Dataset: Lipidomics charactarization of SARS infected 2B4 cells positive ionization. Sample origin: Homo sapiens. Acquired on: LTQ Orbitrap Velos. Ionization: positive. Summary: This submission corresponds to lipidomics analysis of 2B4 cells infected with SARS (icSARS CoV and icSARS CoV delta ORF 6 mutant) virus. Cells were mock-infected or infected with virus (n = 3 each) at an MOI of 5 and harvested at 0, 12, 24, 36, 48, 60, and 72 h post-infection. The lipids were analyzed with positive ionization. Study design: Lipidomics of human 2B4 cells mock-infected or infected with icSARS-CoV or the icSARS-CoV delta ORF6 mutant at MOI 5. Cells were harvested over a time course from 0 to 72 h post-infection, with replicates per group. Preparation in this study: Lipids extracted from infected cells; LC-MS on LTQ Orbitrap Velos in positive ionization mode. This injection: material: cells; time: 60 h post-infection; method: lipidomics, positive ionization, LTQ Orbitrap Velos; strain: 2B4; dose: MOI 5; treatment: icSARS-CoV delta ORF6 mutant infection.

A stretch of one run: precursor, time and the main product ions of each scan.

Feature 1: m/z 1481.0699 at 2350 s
720.6881 35 | 721.6705 100 | 722.7480 40 | 723.6731 20 | 747.6424 31 | 748.6400 29 | 758.5286 46 | 759.6370 86 | 760.6981 76 | 761.6668 60.

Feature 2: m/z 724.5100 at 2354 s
359.2486 16 | 360.2472 31 | 361.2395 24 | 364.2431 70 | 365.2378 100 | 366.2356 58 | 583.5153 5 | 668.3356 7 | 706.5161 34.

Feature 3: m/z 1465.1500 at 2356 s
705.6459 33 | 706.6138 61 | 707.5978 40 | 733.5928 24 | 758.6093 61 | 759.6100 100 | 760.6058 54 | 941.6707 28 | 942.6782 76 | 943.6893 60.

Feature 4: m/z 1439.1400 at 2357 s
705.6315 33 | 706.6246 72 | 707.5880 45 | 732.5962 64 | 733.5729 100 | 734.5933 49 | 747.6036 11 | 915.6504 32 | 916.6425 85 | 917.6359 55.

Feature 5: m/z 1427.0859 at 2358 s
705.7340 20 | 706.6470 33 | 707.7325 42 | 720.7108 40 | 721.5669 100 | 722.6542 18 | 890.8359 8 | 903.7626 25 | 904.7852 87 | 905.7672 40.

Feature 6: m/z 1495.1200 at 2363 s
705.6138 48 | 733.6117 5 | 736.7185 6 | 737.6902 6 | 759.7662 8 | 762.7008 6 | 790.5911 100 | 792.5446 4 | 804.6859 13 | 973.6926 75.

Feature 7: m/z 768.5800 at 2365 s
184.0253 74 | 185.0123 9 | 599.5358 5 | 625.5584 8 | 626.5932 10 | 627.5710 100 | 709.4677 10 | 751.4451 8.

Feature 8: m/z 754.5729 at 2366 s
184.0029 49 | 571.4979 19 | 599.5338 4 | 613.5422 19 | 695.4885 100.

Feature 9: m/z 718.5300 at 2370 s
184.0071 18 | 556.5397 10 | 575.5330 10 | 576.5481 13 | 577.5282 100.

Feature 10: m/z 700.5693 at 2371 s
364.2776 4 | 461.2720 4 | 520.5667 22 | 538.5226 21 | 603.5998 10 | 641.5256 7 | 682.5823 100 | 683.6044 5.

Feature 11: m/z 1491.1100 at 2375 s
706.5836 29 | 732.5783 86 | 733.5551 81 | 758.5840 100 | 759.5854 96 | 784.5981 34 | 785.6155 57 | 786.6151 27 | 968.6786 34 | 969.6440 36.

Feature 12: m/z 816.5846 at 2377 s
183.9861 100 | 550.3344 18 | 631.5975 18 | 675.5558 16.

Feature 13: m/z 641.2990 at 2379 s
267.2152 64 | 339.9750 20 | 585.4125 5 | 624.2107 100.

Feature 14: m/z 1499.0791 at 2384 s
732.6416 67 | 733.6358 60 | 740.6141 48 | 741.5775 39 | 758.6975 45 | 766.7092 87 | 767.6042 100 | 791.5928 39 | 792.5874 75 | 793.5929 73.

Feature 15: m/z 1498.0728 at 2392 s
690.5854 38 | 707.6330 68 | 732.5802 58 | 740.6163 38 | 758.5987 41 | 766.5904 92 | 791.6871 100 | 792.6450 62 | 808.6664 91 | 976.7142 36.

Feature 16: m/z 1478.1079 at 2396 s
720.5879 77 | 732.5633 48 | 734.5989 10 | 746.5984 53 | 758.5807 100 | 760.5634 5 | 772.6407 11 | 903.7728 5 | 941.6898 7 | 1419.1826 8.

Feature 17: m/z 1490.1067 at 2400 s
706.6311 11 | 732.5688 81 | 746.5793 13 | 758.5731 100 | 772.6202 14 | 784.5838 17 | 785.5828 8 | 967.6639 6 | 968.6261 6 | 1431.1045 6.

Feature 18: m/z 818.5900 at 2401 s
184.0078 100 | 184.9836 19 | 186.0807 5 | 550.3521 5 | 551.3412 10 | 552.3759 5 | 633.6041 11.

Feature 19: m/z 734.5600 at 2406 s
184.0045 100 | 185.0000 27 | 185.9949 13.

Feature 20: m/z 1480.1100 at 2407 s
690.5457 57 | 721.6251 40 | 722.5918 40 | 732.6127 31 | 733.5901 50 | 747.6107 55 | 758.5835 32 | 759.6803 45 | 760.6179 39 | 790.6188 100.

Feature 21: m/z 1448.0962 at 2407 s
690.5607 83 | 704.6713 12 | 716.5942 9 | 732.6305 8 | 758.5854 100 | 772.6124 16 | 941.6411 9 | 1389.1123 7.

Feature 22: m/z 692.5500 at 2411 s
184.0185 100 | 185.0139 26 | 186.0122 11 | 636.4385 5.

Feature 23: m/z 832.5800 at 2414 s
184.0082 100 | 475.5104 5 | 633.6818 6 | 647.6130 11 | 761.6045 6 | 772.4901 7 | 773.5206 17.

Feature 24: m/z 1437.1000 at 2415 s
690.5411 82 | 691.5580 78 | 704.5989 13 | 705.5771 21 | 732.5854 13 | 746.5809 84 | 747.5751 100 | 760.6030 12 | 761.7024 13 | 915.6165 14.

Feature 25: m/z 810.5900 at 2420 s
184.0345 100 | 185.0222 12.

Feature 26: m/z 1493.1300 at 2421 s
746.5969 98 | 747.5907 100 | 760.5883 18 | 761.5908 15 | 929.6029 5 | 930.6317 5 | 1434.1057 7.

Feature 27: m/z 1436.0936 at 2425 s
690.5443 78 | 704.5707 11 | 716.6026 7 | 720.5963 6 | 746.5917 100 | 760.5842 15 | 873.6196 4 | 929.6464 8 | 1377.0442 5.

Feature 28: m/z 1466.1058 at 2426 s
720.5825 84 | 732.6814 5 | 733.5876 8 | 734.6024 20 | 746.6066 100 | 747.6481 5 | 760.6066 17 | 903.6810 6 | 929.6416 6 | 1407.1295 8.

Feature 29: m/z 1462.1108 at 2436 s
690.5598 34 | 691.6007 28 | 716.5953 98 | 717.5927 94 | 746.6006 100 | 747.6105 100 | 761.6904 18 | 772.6157 41 | 773.6683 43 | 929.7668 16.

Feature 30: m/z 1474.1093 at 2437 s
690.5308 78 | 704.6314 11 | 716.5525 45 | 730.5836 6 | 758.5570 54 | 772.5952 9 | 784.5641 100 | 798.5662 14 | 967.7523 7 | 1415.1322 10.

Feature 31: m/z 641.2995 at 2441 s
267.2003 60 | 339.9644 19 | 585.4086 21 | 624.1978 100.

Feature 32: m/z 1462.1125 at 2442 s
690.5734 28 | 704.6117 5 | 716.5719 94 | 730.6168 12 | 746.5847 100 | 760.6744 16 | 772.5979 37 | 786.7231 4 | 929.6847 6 | 1403.0452 7.

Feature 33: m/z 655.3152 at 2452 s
263.1961 6 | 281.2334 71 | 339.9707 21 | 509.4944 6 | 599.4270 5 | 638.2021 100.

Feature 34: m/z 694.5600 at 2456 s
184.0114 100 | 184.9837 33 | 186.0022 15 | 638.4457 19.

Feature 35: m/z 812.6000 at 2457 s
184.0145 100 | 185.0258 24 | 186.0014 7 | 627.5685 44 | 671.5222 7 | 753.5222 17 | 769.5760 5.

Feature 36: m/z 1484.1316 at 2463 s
692.6008 73 | 706.6685 10 | 717.5920 13 | 718.5984 40 | 766.6093 31 | 767.6666 18 | 768.6002 12 | 792.6193 100 | 793.5968 10 | 806.6141 16.

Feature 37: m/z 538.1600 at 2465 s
281.0368 9 | 282.0195 5 | 283.0177 11 | 504.1295 5 | 505.1050 36 | 520.0469 20 | 521.1388 100.

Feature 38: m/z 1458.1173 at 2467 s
691.6070 4 | 692.6097 100 | 706.6450 10 | 742.6249 4 | 766.6077 76 | 767.6229 6 | 780.6313 15 | 949.6735 10 | 1399.2247 6.

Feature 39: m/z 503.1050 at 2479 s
149.0442 100 | 167.0546 36 | 221.0833 20 | 239.0938 10 | 281.0499 58 | 299.0603 91 | 341.0165 9 | 344.9745 66 | 359.0266 19 | 415.0342 17.

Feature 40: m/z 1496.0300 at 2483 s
704.6418 42 | 730.6310 49 | 766.6476 40 | 780.6777 51 | 792.6925 100 | 793.5990 40 | 804.6400 28 | 806.7548 26 | 975.8643 25 | 976.8171 28.

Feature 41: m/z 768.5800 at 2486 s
184.0394 100 | 185.0331 23 | 186.0024 7 | 527.4094 6 | 528.3738 5 | 627.5697 31 | 709.5388 10.

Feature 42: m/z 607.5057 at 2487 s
279.2280 59 | 495.2825 11 | 551.3492 100 | 552.3738 5 | 589.5172 8.

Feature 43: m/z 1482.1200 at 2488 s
690.6382 9 | 692.6201 5 | 716.5809 78 | 730.6134 12 | 766.5703 100 | 780.6006 13 | 792.5901 17 | 899.7068 6 | 949.7302 6 | 1423.1571 5.

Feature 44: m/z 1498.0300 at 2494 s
706.6538 29 | 716.6535 17 | 732.6274 94 | 746.6518 19 | 766.5869 100 | 780.7263 18 | 782.6706 13 | 792.6268 54 | 793.6460 11 | 806.7368 10.

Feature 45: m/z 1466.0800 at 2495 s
693.6902 51 | 718.5913 56 | 719.5846 100 | 720.6951 78 | 732.6216 63 | 733.5739 34 | 734.7100 43 | 746.6985 72 | 747.6182 67 | 773.7428 43.

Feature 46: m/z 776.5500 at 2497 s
385.2838 18 | 386.2899 33 | 387.2865 23 | 390.2874 69 | 391.2760 100 | 392.2825 54 | 591.5969 7 | 635.5845 10 | 758.5770 29.

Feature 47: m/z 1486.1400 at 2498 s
692.5895 44 | 693.5995 51 | 718.6129 100 | 719.5989 95 | 720.6133 60 | 766.6013 51 | 767.6062 68 | 768.6274 95 | 793.6411 53 | 794.6490 42.

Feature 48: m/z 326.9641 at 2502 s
133.0933 17 | 177.1393 8 | 221.1194 9 | 251.0564 100 | 257.2040 8 | 271.2236 22 | 281.2375 12 | 285.3320 18 | 308.2527 10 | 309.2399 43.

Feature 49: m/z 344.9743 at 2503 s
145.0768 5 | 233.1700 24 | 288.2880 30 | 289.2815 17 | 301.2544 7 | 313.2017 100 | 326.2015 7 | 327.1869 60 | 328.2299 17 | 329.0888 7.

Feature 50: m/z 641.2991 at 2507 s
267.2274 68 | 303.1956 7 | 339.9584 20 | 529.4053 7 | 570.4822 7 | 584.4200 4 | 585.4152 61 | 624.2065 100.

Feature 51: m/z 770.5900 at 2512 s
183.9928 100 | 184.9801 25 | 186.0038 8 | 386.2099 5 | 629.5029 24 | 647.4862 11 | 727.4698 100.

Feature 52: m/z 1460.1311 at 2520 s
692.5752 42 | 716.5640 10 | 718.5970 100 | 732.6123 12 | 742.5867 73 | 744.5793 16 | 756.6593 14 | 768.6063 50 | 925.6320 9 | 1401.1222 10.

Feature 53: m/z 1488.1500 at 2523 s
718.6072 47 | 719.5988 84 | 720.6193 57 | 742.6316 28 | 744.6807 21 | 746.5815 28 | 768.6107 79 | 769.6085 100 | 770.6337 56 | 783.6251 23.

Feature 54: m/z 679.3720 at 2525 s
305.2938 16 | 321.9997 37 | 323.3250 100 | 623.4050 11 | 662.2767 100.

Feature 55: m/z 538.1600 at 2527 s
281.0475 8 | 282.0506 5 | 283.0354 11 | 505.1335 38 | 520.1821 16 | 521.1627 100.

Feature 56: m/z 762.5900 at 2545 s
184.0199 100 | 185.0152 28 | 186.0050 12 | 378.2164 5 | 577.5333 9.

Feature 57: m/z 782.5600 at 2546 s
184.0233 100 | 599.5180 12 | 641.5988 6 | 723.5173 71.

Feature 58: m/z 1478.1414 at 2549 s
718.6007 100 | 719.6864 4 | 732.5953 14 | 734.5841 6 | 744.6365 11 | 760.6229 67 | 774.6100 14 | 943.7452 9 | 1419.1412 6.

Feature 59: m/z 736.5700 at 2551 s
184.0079 100 | 185.0061 30 | 186.0058 12 | 359.2322 5 | 378.2518 15 | 718.5305 5.

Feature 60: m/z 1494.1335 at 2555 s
733.6765 4 | 734.5922 81 | 748.6418 11 | 760.6177 100 | 761.6130 4 | 774.6165 13 | 917.6533 5 | 943.6921 6 | 1435.1864 6.
